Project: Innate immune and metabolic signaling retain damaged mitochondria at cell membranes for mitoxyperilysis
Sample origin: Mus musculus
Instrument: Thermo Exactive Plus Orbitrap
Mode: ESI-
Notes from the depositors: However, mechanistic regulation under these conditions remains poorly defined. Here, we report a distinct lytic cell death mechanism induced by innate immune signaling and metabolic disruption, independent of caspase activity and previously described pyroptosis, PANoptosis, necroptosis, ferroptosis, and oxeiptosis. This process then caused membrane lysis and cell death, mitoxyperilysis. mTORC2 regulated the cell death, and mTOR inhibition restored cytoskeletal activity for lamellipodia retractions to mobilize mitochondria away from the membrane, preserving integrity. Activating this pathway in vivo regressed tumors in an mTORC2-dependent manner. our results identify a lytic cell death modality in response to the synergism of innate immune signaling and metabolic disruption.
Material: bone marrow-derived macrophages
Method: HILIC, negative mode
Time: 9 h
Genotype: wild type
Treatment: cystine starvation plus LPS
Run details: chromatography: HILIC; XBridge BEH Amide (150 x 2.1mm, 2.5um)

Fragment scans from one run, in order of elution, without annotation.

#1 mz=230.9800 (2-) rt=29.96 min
+ [below 10%]: 70.4700; 72.3210; 78.9869; 105.0605; 106.1756; 114.9884; 143.0002; 170.9789; 186.9904; 222.9166; 235.8649; 240.7773; 245.7142. +++ [above 30% of base peak]: 59.0133.

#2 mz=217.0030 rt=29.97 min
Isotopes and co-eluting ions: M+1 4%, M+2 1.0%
+ [below 10%]: 156.9994; 217.0031. +++ [above 30% of base peak]: 59.0133; 174.9926.

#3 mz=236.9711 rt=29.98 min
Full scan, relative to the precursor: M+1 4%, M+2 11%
+ [below 10%]: 89.9782; 133.9681; 152.9714; 176.9712; 177.9581. +++ [above 30% of base peak]: 59.0133; 194.9818.

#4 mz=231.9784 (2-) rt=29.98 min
+ [below 10%]: 143.9989; 187.9887. +++ [above 30% of base peak]: 59.0133.

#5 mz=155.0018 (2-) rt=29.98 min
+++ [above 30% of base peak]: 74.7567; 110.7552; 111.0450; 113.0609; 130.6052; 139.8918; 142.4270; 143.5837; 148.6373; 151.1619; 152.6374; 156.6812; 160.4425; 161.9890.

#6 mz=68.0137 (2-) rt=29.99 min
+ [below 10%]: 65.9980. +++ [above 30% of base peak]: 50.0029; 68.0137.

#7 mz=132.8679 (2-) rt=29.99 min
+ [below 10%]: 59.0132; 72.5251; 72.9928; 75.0084; 76.9697; 88.9544; 89.0242; 106.5245; 119.3937; 125.0286; 140.8544. ++ [10-30%]: 71.0135. +++ [above 30% of base peak]: 115.0037; 132.8679.

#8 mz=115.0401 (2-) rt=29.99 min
+ [below 10%]: 53.3203; 54.8373; 61.1900; 61.5327; 73.0403; 88.0643; 91.6317; 91.6342; 97.0124. ++ [10-30%]: 59.0132; 71.0134; 97.0295. +++ [above 30% of base peak]: 71.0498; 115.0400.

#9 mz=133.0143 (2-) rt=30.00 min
+ [below 10%]: 59.0132; 75.0084; 76.9697; 86.1085; 87.0087; 89.0243; 114.2287; 122.9633; 126.8786; 144.0959. ++ [10-30%]: 72.9927. +++ [above 30% of base peak]: 71.0134; 115.0037; 133.0144.

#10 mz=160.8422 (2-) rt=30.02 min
+ [below 10%]: 160.8927; 160.9142. +++ [above 30% of base peak]: 160.8422.

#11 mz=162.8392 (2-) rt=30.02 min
+ [below 10%]: 119.0502. +++ [above 30% of base peak]: 162.8392.

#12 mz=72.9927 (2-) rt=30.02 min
+ [below 10%]: 54.4024; 58.5322; 59.6518; 61.3804; 63.1804; 68.6042; 70.6839; 75.1066; 84.6725. +++ [above 30% of base peak]: 72.9927.
